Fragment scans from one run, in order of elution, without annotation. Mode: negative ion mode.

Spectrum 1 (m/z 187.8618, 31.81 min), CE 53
             Peak m/z    Relative intensity
              61.9884                   999
              91.9905                   246
             141.8694                   464
             159.8799                   502

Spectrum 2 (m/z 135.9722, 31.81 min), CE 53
             Peak m/z    Relative intensity
              57.1425                    45
              61.3317                    44
              61.5710                    46
              61.9883                   999
              62.7775                    49
              86.7205                    61
              91.9901                    69
             115.3968                    51
             122.4927                    53
             135.9725                   122

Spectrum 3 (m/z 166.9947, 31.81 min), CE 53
             Peak m/z    Relative intensity
              68.9958                   999
              91.9914                   259
             133.8528                   185
             155.8812                   200

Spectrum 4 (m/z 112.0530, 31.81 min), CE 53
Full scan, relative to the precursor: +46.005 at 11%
             Peak m/z    Relative intensity
              51.7826                   744
              68.0399                   986
              74.1490                   923
              85.1897                   999
              87.5515                   942

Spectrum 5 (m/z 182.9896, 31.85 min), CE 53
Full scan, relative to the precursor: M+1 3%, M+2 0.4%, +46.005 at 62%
             Peak m/z    Relative intensity
              68.9959                   999
             112.9871                   273

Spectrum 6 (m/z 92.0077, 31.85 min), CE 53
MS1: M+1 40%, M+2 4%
             Peak m/z    Relative intensity
              50.0950                   759
              53.6846                   727
              54.7935                   716
              56.3062                   816
              63.7455                   896
              74.8943                   829
              77.3739                   999
              82.9263                   886
              85.3499                   937

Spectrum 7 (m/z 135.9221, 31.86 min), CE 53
             Peak m/z    Relative intensity
              50.9207                    49
              61.9883                   999
              79.8764                    58

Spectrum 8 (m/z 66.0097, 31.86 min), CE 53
             Peak m/z    Relative intensity
              51.3323                    16
              51.9098                    14
              51.9306                    15
              66.0098                   999

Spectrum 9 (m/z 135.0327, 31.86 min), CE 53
             Peak m/z    Relative intensity
              62.0411                   143
              65.0146                   471
              65.9985                   158
              81.0801                   149
              92.0265                   999
              99.9268                   320
             135.0330                   500

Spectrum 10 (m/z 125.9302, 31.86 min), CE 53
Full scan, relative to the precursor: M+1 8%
             Peak m/z    Relative intensity
              65.9986                   476
              77.9021                   362
              91.9901                   507
             125.9303                   999

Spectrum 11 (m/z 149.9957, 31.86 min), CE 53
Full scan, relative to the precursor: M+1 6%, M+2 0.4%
             Peak m/z    Relative intensity
              53.0367                   874
              54.2047                   890
              56.3338                   755
              64.3326                   999
              65.9507                   959
              74.8550                   841
              76.9488                   845
              90.7249                   885
              98.2822                   841
             121.4548                   932
             143.5439                   885

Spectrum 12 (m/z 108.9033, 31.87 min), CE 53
             Peak m/z    Relative intensity
              53.4251                   896
              57.9329                   859
              72.4766                   999
              79.3550                   959
              92.8394                   955

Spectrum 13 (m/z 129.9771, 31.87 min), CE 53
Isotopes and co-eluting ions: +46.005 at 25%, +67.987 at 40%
             Peak m/z    Relative intensity
              50.1005                   110
              61.9884                   999
              78.5023                   100
              92.5386                   122
             100.2113                   121
             127.5597                   116

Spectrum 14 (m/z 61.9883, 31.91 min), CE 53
             Peak m/z    Relative intensity
              61.9884                   999

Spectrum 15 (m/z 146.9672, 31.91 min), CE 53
             Peak m/z    Relative intensity
              61.9884                   999

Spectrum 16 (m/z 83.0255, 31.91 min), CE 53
             Peak m/z    Relative intensity
              53.4608                    81
              56.4688                    81
              57.3033                    84
              64.5164                    87
              77.7242                    90
              83.0256                   999

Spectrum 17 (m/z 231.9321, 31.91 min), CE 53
             Peak m/z    Relative intensity
              61.9883                   999
              62.9730                    61
              99.3298                    71
              99.9269                   185
             105.1798                    68
             113.7948                    67
             118.5604                    75
             149.3246                    70
             189.6879                    89

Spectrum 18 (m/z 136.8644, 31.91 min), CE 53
             Peak m/z    Relative intensity
              91.9886                   333
              91.9936                   312
             136.8641                   999

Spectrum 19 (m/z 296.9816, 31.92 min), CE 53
             Peak m/z    Relative intensity
              68.9960                   999
              74.9559                   206
              79.9577                   281
              91.9907                   551
             112.9868                   276
             183.0132                   311

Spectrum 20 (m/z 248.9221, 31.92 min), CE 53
             Peak m/z    Relative intensity
              61.9885                   720
              89.9059                   406
              99.9268                   999
             134.1721                   471
             164.0113                   433

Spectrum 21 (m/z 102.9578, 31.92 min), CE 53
             Peak m/z    Relative intensity
              51.5479                   470
              53.1172                   442
              61.9885                   999
              62.8554                   477
              63.5310                   434
              75.3459                   476
              80.5575                   500
              85.2131                   592
              85.9502                   466
              91.9933                   686

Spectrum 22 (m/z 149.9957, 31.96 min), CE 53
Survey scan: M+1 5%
             Peak m/z    Relative intensity
              56.1150                   134
              94.1527                   179
             106.0060                   616
             115.4123                   192
             118.2089                   181
             119.2689                   187
             143.4115                   180
             149.9958                   999

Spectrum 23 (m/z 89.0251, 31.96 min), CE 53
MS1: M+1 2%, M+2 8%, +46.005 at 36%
             Peak m/z    Relative intensity
              64.1520                    81
              89.0251                   999

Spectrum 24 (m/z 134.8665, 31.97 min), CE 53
             Peak m/z    Relative intensity
              51.0066                    54
              63.8948                    59
              65.0146                   195
              66.0098                    98
              91.9929                    88
              92.0264                   550
             134.8670                   999

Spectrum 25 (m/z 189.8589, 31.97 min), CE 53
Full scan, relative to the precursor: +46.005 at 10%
             Peak m/z    Relative intensity
              61.9883                   999
              91.9887                   264
              91.9938                   241
              98.9230                   196
             143.8666                   397
             161.8773                   247
             171.0825                   194

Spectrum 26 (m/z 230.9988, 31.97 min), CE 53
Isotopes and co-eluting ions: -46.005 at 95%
             Peak m/z    Relative intensity
              51.4562                   152
              57.8172                   125
              58.4179                   123
              60.8290                   132
              62.3440                   119
              68.9958                   999
              69.1472                   115
              91.9927                   265
             206.0265                   180

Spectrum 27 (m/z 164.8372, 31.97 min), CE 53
             Peak m/z    Relative intensity
              61.9884                   999
              91.9908                   772
              92.9883                   348
             100.9364                   351
             164.8384                   538

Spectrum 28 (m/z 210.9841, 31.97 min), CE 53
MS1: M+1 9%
             Peak m/z    Relative intensity
              50.8836                   739
              53.6980                   658
              63.3220                   665
              68.5864                   671
              68.9958                   999
              78.0117                   668
              80.2383                   636
              83.8247                   812
              90.4547                   883
              97.1913                   987
             101.8084                   801
             131.7364                   758

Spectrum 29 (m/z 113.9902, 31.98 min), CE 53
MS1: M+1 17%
             Peak m/z    Relative intensity
              54.9809                   424
              68.9961                   999
              69.9994                   645
              91.9898                   466
             106.9128                   470

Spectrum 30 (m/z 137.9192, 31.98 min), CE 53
             Peak m/z    Relative intensity
              52.0121                   148
              57.6006                   161
              57.6601                   195
              61.9884                   999
              91.9903                   259
             123.6141                   175

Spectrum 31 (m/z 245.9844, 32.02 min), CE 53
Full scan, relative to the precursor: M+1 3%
             Peak m/z    Relative intensity
              61.9884                   999

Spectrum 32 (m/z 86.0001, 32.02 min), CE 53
             Peak m/z    Relative intensity
              54.4069                    49
              54.6958                    44
              57.7465                    46
              60.6264                    44
              86.0002                   999

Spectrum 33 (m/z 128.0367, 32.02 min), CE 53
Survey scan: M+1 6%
             Peak m/z    Relative intensity
              78.8665                   101
              91.9909                   279
             116.6754                   119
             128.0366                   999

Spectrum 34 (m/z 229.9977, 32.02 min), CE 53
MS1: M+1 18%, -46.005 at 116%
             Peak m/z    Relative intensity
              68.9959                   999
              69.9992                   307
              72.9507                    30
             112.9869                   155
             113.9904                   165
             183.9931                    59

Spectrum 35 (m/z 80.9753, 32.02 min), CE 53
             Peak m/z    Relative intensity
              77.2598                   999

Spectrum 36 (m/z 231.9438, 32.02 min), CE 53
             Peak m/z    Relative intensity
              58.0823                    69
              61.9884                   999
              91.9915                   133
              99.9267                   170
             110.9057                    90
             152.9964                    78
             180.8189                    79
             195.1955                    71

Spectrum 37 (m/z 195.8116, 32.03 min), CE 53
             Peak m/z    Relative intensity
              53.9324                   452
              58.0267                   395
              61.9885                   527
              75.0722                   477
              76.9993                   420
              77.0822                   416
              91.9916                   903
             129.8326                   489
             160.8439                   999
             163.2139                   559

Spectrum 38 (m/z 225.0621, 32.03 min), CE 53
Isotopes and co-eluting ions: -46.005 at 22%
             Peak m/z    Relative intensity
              68.5080                   605
              70.5070                   771
             195.1277                   999

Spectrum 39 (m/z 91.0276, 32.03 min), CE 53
             Peak m/z    Relative intensity
              51.2426                   899
              54.1118                   804
              69.9781                   999
              74.2455                   838

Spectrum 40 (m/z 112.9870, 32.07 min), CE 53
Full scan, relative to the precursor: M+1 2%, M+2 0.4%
             Peak m/z    Relative intensity
              68.9958                   999
             112.9873                    37

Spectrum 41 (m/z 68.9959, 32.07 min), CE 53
             Peak m/z    Relative intensity
              50.0545                   840
              51.0265                   701
              52.0457                   887
              52.9462                   677
              53.1847                   837
              54.0903                   817
              54.9039                   752
              54.9395                   811
              55.5632                   828
              58.0236                   784
              58.4082                   767
              58.5321                   854
              59.1793                   781
              59.3974                   765
              61.2606                   778
              61.8960                   711
              62.2929                   824
              62.5312                   820
              63.0145                   708
              63.9930                   999
              64.3752                   882
              65.0912                   808
              66.7555                   803
              66.8391                   820

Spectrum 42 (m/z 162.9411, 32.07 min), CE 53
             Peak m/z    Relative intensity
              59.6863                    26
              61.9884                   999
              90.9547                    27
             106.3724                    28

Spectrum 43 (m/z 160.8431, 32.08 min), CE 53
             Peak m/z    Relative intensity
              54.6970                   233
              57.7131                   269
              61.5312                   239
              63.3197                   245
              70.5173                   275
              91.9883                   304
              91.9931                   392
             124.4156                   283
             160.8434                   999

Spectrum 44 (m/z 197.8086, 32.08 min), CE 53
             Peak m/z    Relative intensity
              57.0859                   265
              61.9884                   999
              68.0303                   280
              93.0571                   313
              94.0363                   269
             160.8445                   523
             162.8401                   532
             183.8210                   296
             195.1494                   288

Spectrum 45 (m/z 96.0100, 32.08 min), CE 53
             Peak m/z    Relative intensity
              50.0034                   558
              68.0143                   999
              91.9917                   554
              96.0102                   354

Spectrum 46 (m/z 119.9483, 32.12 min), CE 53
             Peak m/z    Relative intensity
              61.9883                   999

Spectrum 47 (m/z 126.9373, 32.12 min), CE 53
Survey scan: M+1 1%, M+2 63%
             Peak m/z    Relative intensity
              50.7506                    68
              55.2257                    61
              56.4885                    68
              62.5459                    58
              82.9466                   999
             113.4461                    86
             125.3603                    83

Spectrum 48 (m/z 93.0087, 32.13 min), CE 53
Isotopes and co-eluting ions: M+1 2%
             Peak m/z    Relative intensity
              50.0207                   148
              64.0068                   434
              65.0146                   857
              65.9986                   361
              93.0103                   999

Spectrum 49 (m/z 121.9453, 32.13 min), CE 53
             Peak m/z    Relative intensity
              57.3019                    24
              60.9168                    27
              61.9884                   999
              83.3779                    30
              89.5430                    30
              91.9931                    34

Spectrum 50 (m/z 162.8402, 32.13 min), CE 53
             Peak m/z    Relative intensity
              61.9883                   999
              64.2396                    27
              71.3167                    27
              73.1491                    24
              85.8595                    36
             101.7031                    28
             113.5438                    30
             117.4839                    37
             122.7335                    29
             152.4634                    39
             153.2986                    29
             162.8405                   100

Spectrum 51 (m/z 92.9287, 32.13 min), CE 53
             Peak m/z    Relative intensity
              64.0068                   276
              65.0146                   760
              92.9290                   999

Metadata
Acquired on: Thermo Q Exactive Orbitrap
Run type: pooled QC
Sample: treatment group: Quality Control; material: Duodenum; chromatography: HILIC; Merck SeQuant ZIC-HILIC (150 x 2.1 mm, 5 µm)
Dataset: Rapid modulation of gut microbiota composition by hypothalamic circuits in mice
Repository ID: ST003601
